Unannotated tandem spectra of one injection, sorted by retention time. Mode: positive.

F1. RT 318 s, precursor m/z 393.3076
mz, Relative
98.9899, 0.06
99.0473, 0.04
105.0782, 0.07
135.0007, 0.06
175.0459, 0.07
177.0951, 0.06
177.1640, 0.06
191.1071, 0.05
193.1622, 0.07
205.1192, 0.04
254.3206, 0.05
263.2364, 0.06
264.2221, 0.06
266.9042, 0.07
268.2605, 0.06
279.1196, 0.04
279.8316, 0.05
283.1702, 0.05
290.2494, 0.06
318.3140, 0.05
324.2462, 0.05
334.2051, 0.05
335.1518, 0.06
335.1809, 0.07
345.3680, 0.06
355.2709, 0.10
356.3122, 0.05
359.2182, 0.04
369.1305, 0.06
374.3027, 0.09
375.2582, 0.05
391.1367, 0.04
391.2114, 0.04
391.2390, 0.04
391.3374, 0.06
393.3062, 1.00

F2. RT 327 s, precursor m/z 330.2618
mz, Relative
87.0014, 0.03
93.0735, 0.23
105.0986, 0.09
107.0849, 0.21
164.0827, 0.26
177.1560, 0.09
190.9915, 0.14
198.1338, 0.15
200.7898, 0.28
208.1774, 0.19
237.2226, 0.22
238.2229, 0.19
241.0047, 0.21
268.2551, 0.24
269.0347, 0.20
270.2336, 0.22
272.2235, 0.17
273.8678, 0.21
284.2969, 0.20
291.0681, 0.19
294.2753, 0.26
295.2217, 0.18
301.1463, 0.17
305.1519, 0.28
313.1721, 0.17
313.2003, 0.22
327.9009, 0.10
330.2599, 1.00

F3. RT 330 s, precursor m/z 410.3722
mz, Relative
99.0453, 0.08
114.0930, 0.09
121.1037, 0.08
123.1184, 0.10
151.1212, 0.09
161.1389, 0.08
199.0649, 0.07
223.1358, 0.07
227.0892, 0.08
235.1703, 0.08
240.2607, 0.07
245.0535, 0.07
250.1611, 0.08
282.2771, 0.09
293.2043, 0.07
295.0987, 0.08
300.2319, 0.09
301.1395, 0.08
328.1533, 0.07
333.1436, 0.07
338.3436, 0.13
342.1946, 0.09
343.1521, 0.09
349.1991, 0.09
354.8561, 0.08
376.2303, 0.07
376.2574, 0.08
381.6891, 0.09
392.8152, 0.08
393.1860, 0.07
393.3432, 0.07
394.3427, 0.07
394.3643, 0.09
403.1974, 0.08
408.7351, 0.09
410.3730, 1.00

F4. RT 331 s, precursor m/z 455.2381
mz, Relative
215.0238, 0.11
225.9331, 0.20
231.0864, 0.21
233.1178, 0.16
239.0838, 0.31
239.8969, 0.18
251.0211, 0.09
251.1536, 0.22
265.0768, 0.20
268.1378, 0.27
278.8802, 0.21
280.2412, 0.45
295.2252, 0.33
298.3108, 0.07
302.9519, 0.15
318.3672, 0.12
352.2255, 0.28
355.2123, 0.21
371.3055, 0.09
389.7524, 0.09
394.1495, 0.24
394.1851, 0.23
395.2051, 0.29
396.0840, 0.09
397.0946, 0.17
411.2456, 0.33
413.2741, 0.28
413.8812, 0.24
422.8064, 0.10
439.2766, 0.26
440.3158, 0.25
446.2070, 0.26
452.1711, 0.24
453.1619, 0.20
453.2590, 0.24
455.2405, 1.00

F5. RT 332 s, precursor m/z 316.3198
mz, Relative
94.9413, 0.04
106.0884, 0.05
121.0667, 0.06
125.1294, 0.06
175.1459, 0.06
181.0391, 0.04
190.8155, 0.07
193.1622, 0.05
195.1199, 0.06
207.1478, 0.09
209.0743, 0.05
210.7871, 0.06
213.8959, 0.05
224.9052, 0.04
230.9926, 0.03
245.0659, 0.04
255.2265, 0.05
265.0995, 0.06
273.1700, 0.06
279.2392, 0.12
292.8875, 0.06
298.3039, 0.04
299.1637, 0.04
311.8036, 0.06
314.3286, 0.07
316.3193, 1.00

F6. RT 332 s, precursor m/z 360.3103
mz, Relative
105.0313, 0.09
114.0908, 0.09
125.0804, 0.01
148.1124, 0.07
155.1006, 0.11
168.0397, 0.04
204.0403, 0.08
209.1779, 0.09
235.1550, 0.09
238.0448, 0.08
243.1474, 0.07
255.2290, 0.16
256.2340, 0.09
263.1685, 0.09
266.3014, 0.01
267.1057, 0.08
267.2651, 0.08
286.7552, 0.09
289.0886, 0.04
300.1560, 0.08
301.8133, 0.07
322.2716, 0.06
325.2000, 0.09
343.2741, 0.07
353.3903, 0.02
358.4001, 0.07
358.7468, 0.05
360.3083, 1.00

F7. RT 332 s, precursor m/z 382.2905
mz, Relative
98.9859, 0.23
120.0899, 0.33
137.0641, 0.27
183.1203, 0.21
193.1194, 0.22
217.1330, 0.23
228.0619, 0.27
236.9989, 0.21
261.0195, 0.31
270.0901, 0.21
291.1971, 0.21
292.1965, 0.23
315.8793, 0.28
317.3879, 0.22
321.1287, 0.23
322.1495, 0.17
322.2567, 0.32
325.1714, 0.13
338.6951, 0.37
345.1794, 0.19
349.2325, 0.23
365.2381, 0.62
380.2207, 0.28
380.4109, 0.10
380.7836, 0.17
382.2906, 1.00

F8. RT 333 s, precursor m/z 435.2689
mz, Relative
97.0393, 0.27
127.9298, 0.18
147.1162, 0.18
157.0872, 0.23
165.9335, 0.24
171.1185, 0.23
182.0822, 0.20
187.0325, 0.20
189.1587, 0.18
210.0019, 0.17
211.1368, 0.15
225.0693, 0.15
227.0562, 0.25
249.1391, 0.28
261.1481, 0.20
265.0735, 0.20
267.8804, 0.25
277.0950, 0.19
293.1702, 0.19
323.9487, 0.16
333.2053, 0.22
334.0668, 0.21
339.1971, 0.21
343.2225, 0.22
349.2437, 0.18
353.0027, 0.24
356.7029, 0.15
369.2910, 0.19
375.2466, 0.22
388.1902, 0.15
397.1818, 0.25
415.2699, 0.19
432.2318, 0.22
433.2128, 0.29
433.2522, 0.37
435.2664, 1.00

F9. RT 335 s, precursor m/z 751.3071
mz, Relative
121.0667, 0.10
145.1075, 0.08
165.1065, 0.11
170.0788, 0.09
177.1030, 0.09
197.1461, 0.09
227.0591, 0.08
227.2031, 0.15
237.9158, 0.10
331.1559, 0.10
337.1010, 0.15
360.2183, 0.10
364.2181, 0.08
365.1949, 0.10
394.0901, 0.08
437.1931, 1.00
437.4555, 0.10
438.1974, 0.42
438.2501, 0.10
477.2641, 0.10
485.3219, 0.10
504.2770, 0.10
513.1782, 0.08
555.3199, 0.16
581.6199, 0.09
629.3125, 0.09
649.3700, 0.09
683.2521, 0.08
691.4543, 0.08
716.4023, 0.08
716.4769, 0.09
730.0822, 0.11
736.4305, 0.10
738.3653, 0.09
744.4562, 0.11
749.4573, 0.09

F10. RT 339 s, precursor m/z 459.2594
mz, Relative
102.0626, 0.28
119.0519, 0.37
121.1040, 0.45
122.0806, 0.29
165.0529, 0.34
165.0963, 0.32
166.1310, 0.31
174.0756, 0.26
199.1657, 0.27
225.1662, 0.36
233.1087, 0.37
235.1276, 0.25
250.9486, 0.31
253.0337, 0.28
254.1492, 0.25
255.2323, 0.32
277.8708, 0.30
295.1740, 0.31
337.1002, 0.44
338.1277, 0.35
355.1374, 0.28
356.2234, 0.29
373.1600, 0.27
396.1417, 0.34
414.1666, 0.55
417.0940, 0.26
418.0945, 0.29
419.1695, 0.28
420.2010, 0.29
422.3373, 0.26
423.2458, 0.30
425.3077, 0.28
448.7456, 0.39
457.1872, 0.31
457.2849, 0.34
459.2605, 1.00

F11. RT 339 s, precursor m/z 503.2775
mz, Relative
97.0629, 0.35
122.0806, 0.35
145.1052, 0.34
194.1177, 0.42
199.1239, 0.46
200.1728, 0.36
217.1330, 0.35
276.1617, 0.25
288.1454, 0.31
291.1463, 0.28
293.1498, 0.46
299.1707, 0.31
304.3252, 0.31
342.2572, 0.32
343.1341, 0.25
370.9298, 0.31
372.1573, 0.28
373.2485, 0.33
389.2693, 0.29
411.1649, 0.40
417.1184, 0.28
419.1736, 0.39
421.2133, 0.28
425.2626, 0.30
425.3036, 0.28
431.2260, 0.25
447.2418, 0.44
483.3380, 0.31
498.3109, 0.34
500.2587, 0.26
500.3432, 0.28
500.8088, 0.47
501.0558, 0.32
501.2752, 0.58
501.3163, 0.44
503.2774, 1.00

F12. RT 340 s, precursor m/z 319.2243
mz, Relative
167.0922, 0.07
177.0845, 0.27
179.1483, 0.17
195.1227, 0.18
207.1307, 0.18
208.1200, 0.19
221.1160, 0.36
225.8852, 0.24
227.0743, 0.28
241.1747, 0.23
249.1014, 0.24
253.2015, 0.18
256.1265, 0.27
258.2873, 0.09
259.1708, 0.19
271.2038, 0.26
281.2683, 0.23
283.1658, 0.36
300.9427, 0.18
304.1586, 0.28
313.1335, 0.07
313.1617, 0.28
316.3185, 0.49
317.2143, 0.23
317.3246, 0.44
319.2221, 1.00

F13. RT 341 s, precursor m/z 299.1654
mz, Relative
91.0533, 0.39
98.9305, 0.07
107.0870, 0.37
111.1175, 0.34
165.0244, 0.38
173.1369, 0.37
173.9733, 0.39
183.1042, 0.41
192.1278, 0.04
212.1502, 0.28
226.0707, 0.27
236.0012, 0.31
243.1599, 0.36
254.2825, 0.48
257.1085, 0.30
257.2495, 0.35
258.2777, 0.42
263.2009, 0.34
266.2753, 0.37
276.1253, 0.57
279.2260, 0.39
281.8861, 0.41
282.0398, 0.09
282.2818, 0.58
283.2864, 0.56
284.2964, 1.00
295.9404, 0.11
297.1639, 0.29

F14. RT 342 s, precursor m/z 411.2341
mz, Relative
112.0867, 0.06
165.1245, 0.06
199.0594, 0.09
209.0600, 0.08
209.1837, 0.07
210.0481, 0.05
219.2113, 0.05
244.9445, 0.15
244.9725, 0.06
259.1677, 0.07
300.2837, 0.05
303.1460, 0.04
311.1378, 0.08
317.2072, 0.09
327.0223, 0.05
328.8820, 0.08
333.1655, 0.06
335.7350, 0.11
345.1087, 0.06
355.1299, 0.05
370.0871, 0.08
377.3198, 0.04
387.7670, 0.06
392.6772, 0.08
396.1910, 0.06
406.1361, 0.10
409.1819, 0.06
409.2160, 0.04
409.2825, 0.06
411.2354, 1.00

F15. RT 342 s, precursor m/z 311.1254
mz, Relative
107.0911, 0.28
118.0876, 0.08
119.0584, 0.25
124.1208, 0.14
135.0076, 0.23
142.9390, 0.40
143.9401, 0.17
153.0971, 0.20
182.0877, 0.17
188.9946, 0.15
189.0520, 0.15
195.1033, 0.26
207.1279, 0.17
207.1622, 0.03
275.2232, 0.24
294.1833, 0.15
294.2618, 0.19
295.2424, 0.16
296.2863, 0.14
303.2188, 0.19
308.8938, 0.14
309.1002, 0.08
309.1597, 0.11
311.1264, 1.00

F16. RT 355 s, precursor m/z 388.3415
mz, Relative
126.0996, 0.06
139.1503, 0.04
149.0317, 0.03
167.0376, 0.04
193.1317, 0.06
213.0990, 0.06
227.0561, 0.04
229.2716, 0.03
234.1154, 0.06
255.2186, 0.04
269.2448, 0.19
270.2475, 0.09
271.2524, 0.04
271.7213, 0.03
297.2803, 0.05
306.1678, 0.03
313.2747, 0.04
319.0812, 0.04
319.1950, 0.03
330.3704, 0.05
331.1413, 0.03
346.2560, 0.04
347.1862, 0.06
351.2511, 0.04
377.3234, 0.05
386.0560, 0.04
386.1655, 0.05
386.2672, 0.04
386.3336, 0.05
388.3401, 1.00

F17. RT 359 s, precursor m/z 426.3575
mz, Relative
105.0333, 0.10
110.1023, 0.11
123.0764, 0.11
132.9367, 0.14
147.1113, 0.18
151.1480, 0.15
161.1463, 0.10
199.1238, 0.17
206.0750, 0.09
209.1346, 0.11
221.1483, 0.11
222.9068, 0.17
235.1183, 0.10
253.1475, 0.15
267.1577, 0.12
267.1804, 0.16
284.1760, 0.12
297.9669, 0.18
307.2570, 0.12
308.2607, 0.22
330.2582, 0.18
334.6599, 0.10
337.1145, 0.15
347.2158, 0.12
353.1746, 0.12
353.2045, 0.18
371.1288, 0.13
385.1063, 0.12
387.2534, 0.21
392.2708, 0.09
409.3063, 0.12
409.3546, 0.11
411.3785, 0.14
420.3027, 0.14
424.3188, 0.16
426.3534, 1.00

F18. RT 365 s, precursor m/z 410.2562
mz, Relative
135.1232, 0.14
199.1210, 0.12
207.0962, 0.11
212.1037, 0.08
218.1013, 0.08
221.1395, 0.11
229.2143, 0.08
265.1641, 0.10
275.0480, 0.17
278.2124, 0.09
295.2558, 0.12
299.2050, 0.11
300.1834, 0.09
328.1999, 0.08
329.1958, 0.12
338.1055, 0.11
349.1580, 0.08
367.1475, 0.08
371.1672, 0.10
371.2209, 0.08
385.8761, 0.12
386.1146, 0.09
387.1555, 0.11
388.1900, 0.10
391.3141, 0.10
393.1581, 0.09
395.2761, 0.10
407.0507, 0.08
408.1837, 0.08
408.2803, 0.11
410.2548, 1.00

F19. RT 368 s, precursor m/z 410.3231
mz, Relative
109.1022, 0.20
132.1100, 0.12
133.1066, 0.15
192.1788, 0.12
194.9393, 0.13
199.0572, 0.18
208.0339, 0.13
222.9783, 0.11
238.0663, 0.08
253.8067, 0.19
263.0749, 0.12
264.2803, 0.14
275.0350, 0.08
278.8669, 0.15
295.2525, 0.15
310.3014, 0.16
338.3436, 0.09
347.2086, 0.09
349.1805, 0.15
364.1726, 0.12
366.7026, 0.12
368.1751, 0.18
371.1713, 0.13
371.3361, 0.20
372.2840, 0.17
380.3139, 0.15
381.1138, 0.14
387.2184, 0.21
388.1549, 0.16
393.2531, 0.13
393.2846, 0.09
395.3396, 0.12
406.8943, 0.07
410.3241, 1.00

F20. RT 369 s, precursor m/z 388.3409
mz, Relative
114.0908, 0.03
123.0080, 0.03
132.1014, 0.22
155.8649, 0.03
199.0649, 0.03
207.1106, 0.04
211.0414, 0.03
227.0592, 0.03
236.1296, 0.04
250.0792, 0.03
269.2405, 0.02
272.8084, 0.02
283.2632, 0.24
284.1695, 0.02
284.2692, 0.04
285.1735, 0.04
286.1321, 0.04
313.7606, 0.02
326.2921, 0.03
347.0486, 0.03
347.1641, 0.03
349.2140, 0.03
353.2646, 0.04
365.9256, 0.04
385.3058, 0.05
386.0601, 0.04
386.2243, 0.04
386.2908, 0.04
386.3769, 0.03
388.3414, 1.00

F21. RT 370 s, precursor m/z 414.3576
mz, Relative
95.0868, 0.16
97.1059, 0.14
119.0822, 0.23
175.0142, 0.16
211.0587, 0.13
228.0709, 0.16
229.1692, 0.19
259.2059, 0.18
264.9957, 0.16
270.0541, 0.21
281.2114, 0.11
281.2429, 0.15
283.9345, 0.15
292.9555, 0.16
295.2610, 0.75
295.3003, 0.14
296.2590, 0.15
308.2328, 0.15
311.1959, 0.15
326.0726, 0.16
329.2067, 0.12
335.2427, 0.11
353.6835, 0.13
357.1321, 0.11
359.1577, 0.12
376.1722, 0.16
383.3938, 0.15
389.1788, 0.17
397.2908, 0.14
405.7549, 0.17
407.1591, 0.13
410.1887, 0.14
411.2978, 0.21
411.3503, 0.14
412.3600, 0.12
414.3595, 1.00

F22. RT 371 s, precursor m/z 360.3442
mz, Relative
135.0006, 0.18
163.0797, 0.17
170.1151, 0.19
203.0675, 0.22
216.1019, 0.14
230.8836, 0.17
264.1378, 0.21
297.1843, 0.20
297.9326, 0.13
299.3083, 0.20
300.1642, 0.21
305.7466, 0.20
311.9019, 0.11
312.2887, 0.17
314.6777, 0.07
320.2376, 0.28
323.2040, 0.17
324.3213, 0.13
329.1706, 0.23
340.3011, 0.21
341.2820, 0.17
342.3397, 0.39
342.8611, 0.18
343.3477, 0.24
345.0646, 0.15
358.1476, 0.18
358.2926, 0.68
358.3360, 0.23
358.3661, 0.22
358.8334, 0.14
360.3488, 1.00

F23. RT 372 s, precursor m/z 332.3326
mz, Relative
119.0238, 0.33
119.0800, 0.35
121.1061, 0.29
133.0881, 0.27
135.0167, 0.18
137.0058, 0.29
144.9516, 0.31
158.1289, 0.32
159.0863, 0.44
179.1081, 0.30
209.0108, 0.36
210.1430, 0.46
212.2311, 0.13
213.2413, 0.26
240.2635, 0.30
291.1324, 0.30
301.2186, 0.26
311.3151, 0.22
313.1930, 0.26
332.3306, 1.00

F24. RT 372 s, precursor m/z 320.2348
mz, Relative
110.8867, 0.64
127.0534, 0.71
135.0768, 0.54
135.1208, 0.74
155.0732, 0.36
156.9150, 0.14
160.1373, 0.53
171.1054, 0.77
185.1184, 0.61
205.1190, 0.84
257.8586, 0.53
260.1326, 0.40
275.1766, 1.00
276.7404, 0.36
277.1444, 0.66
277.3400, 0.27
279.1824, 0.61
291.7235, 0.74
299.9833, 0.24
301.1323, 0.31
302.1035, 0.63
304.9779, 0.76
311.6979, 0.87
313.3586, 0.71
318.1752, 0.34

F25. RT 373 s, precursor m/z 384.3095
mz, Relative
98.9759, 0.10
139.0752, 0.10
175.9395, 0.08
201.1396, 0.12
259.2316, 0.09
273.1042, 0.10
275.1966, 0.11
288.8720, 0.10
312.2500, 0.09
324.0060, 0.07
324.2946, 0.22
338.3508, 0.10
341.1938, 0.13
341.3335, 0.07
345.1682, 0.03
354.9834, 0.03
381.3235, 0.06
384.3106, 1.00

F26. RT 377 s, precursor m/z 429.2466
mz, Relative
95.0848, 0.21
121.1389, 0.26
129.0894, 0.23
151.1088, 0.19
176.2035, 0.20
189.1148, 0.27
197.0398, 0.18
197.1041, 0.26
227.2034, 0.27
266.1599, 0.24
285.1463, 0.19
301.1738, 0.25
304.0298, 0.20
307.2636, 0.21
315.1614, 0.23
335.2280, 0.19
343.1595, 0.19
345.8524, 0.21
347.8613, 0.20
360.2182, 0.25
367.0945, 0.23
371.1606, 0.23
374.1368, 0.20
386.2279, 0.33
387.2964, 0.18
393.2172, 0.23
400.0503, 0.24
410.7570, 0.26
414.2655, 0.25
421.7400, 0.24
426.7491, 0.28
427.1151, 0.19
427.2179, 0.23
427.2676, 0.19
427.3742, 0.31
429.2509, 1.00

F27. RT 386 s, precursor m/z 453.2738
mz, Relative
101.0618, 0.08
133.0905, 0.06
137.0991, 0.06
169.0965, 0.06
194.8003, 0.07
205.0051, 0.08
222.1232, 0.07
223.7397, 0.08
227.1996, 0.11
233.1478, 0.06
240.2051, 0.06
271.7542, 0.06
281.1480, 0.06
299.0811, 0.06
303.1874, 0.07
343.2151, 0.06
371.2287, 0.07
372.1637, 0.06
383.1601, 0.06
390.8847, 0.08
393.3201, 0.06
395.3752, 0.06
405.1378, 0.07
411.1573, 0.09
417.2236, 0.08
427.2100, 0.06
435.2269, 0.06
441.2726, 0.06
442.1942, 0.06
442.2678, 0.12
442.7956, 0.06
450.2639, 0.07
451.2571, 0.24
451.3292, 0.09
451.7530, 0.06
453.2733, 1.00

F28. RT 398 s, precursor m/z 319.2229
mz, Relative
219.1761, 0.23
228.0469, 0.20
232.1191, 0.03
259.2188, 0.12
261.9624, 0.02
267.1643, 0.22
314.9603, 0.04
316.1127, 0.06
319.2224, 1.00

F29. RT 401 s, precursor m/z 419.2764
mz, Relative
106.0863, 0.03
127.0400, 0.03
133.0905, 0.03
148.9370, 0.04
152.9739, 0.03
172.8645, 0.03
210.1431, 0.03
218.1370, 0.03
221.1513, 0.03
239.1452, 0.03
245.0658, 0.03
270.7020, 0.04
275.8044, 0.03
276.1317, 0.03
283.2668, 0.05
284.2648, 0.05
293.1530, 0.03
294.1352, 0.03
297.7746, 0.03
299.7009, 0.03
311.2906, 0.03
312.2873, 0.03
319.2234, 0.03
331.2246, 0.03
333.1643, 0.03
375.2040, 0.03
381.3778, 0.03
388.7234, 0.03
395.9530, 0.03
402.8416, 0.03
403.2412, 0.03
404.9374, 0.03
416.3753, 0.21
417.3173, 0.03
417.3723, 0.18
419.2754, 1.00

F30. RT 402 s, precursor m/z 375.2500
mz, Relative
155.1079, 0.05
155.1625, 0.01
211.8342, 0.02
225.1290, 0.05
245.1593, 0.04
267.1642, 0.06
279.7482, 0.02
311.2941, 0.06
312.3041, 0.04
316.1480, 0.05
317.1502, 0.05
317.6927, 0.02
328.1859, 0.05
332.1888, 0.06
334.8565, 0.04
337.1730, 0.03
355.2984, 0.06
363.9978, 0.06
372.3406, 0.10
372.3836, 0.05
373.1995, 0.07
373.2367, 0.03
373.2713, 0.06
373.3136, 0.05
373.3527, 0.07
375.2507, 1.00

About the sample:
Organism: Homo sapiens
Mass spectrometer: maXis
Method: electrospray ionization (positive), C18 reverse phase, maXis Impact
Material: skin swab
Extract: ethanol-water (1:1)
Clinical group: healthy
Data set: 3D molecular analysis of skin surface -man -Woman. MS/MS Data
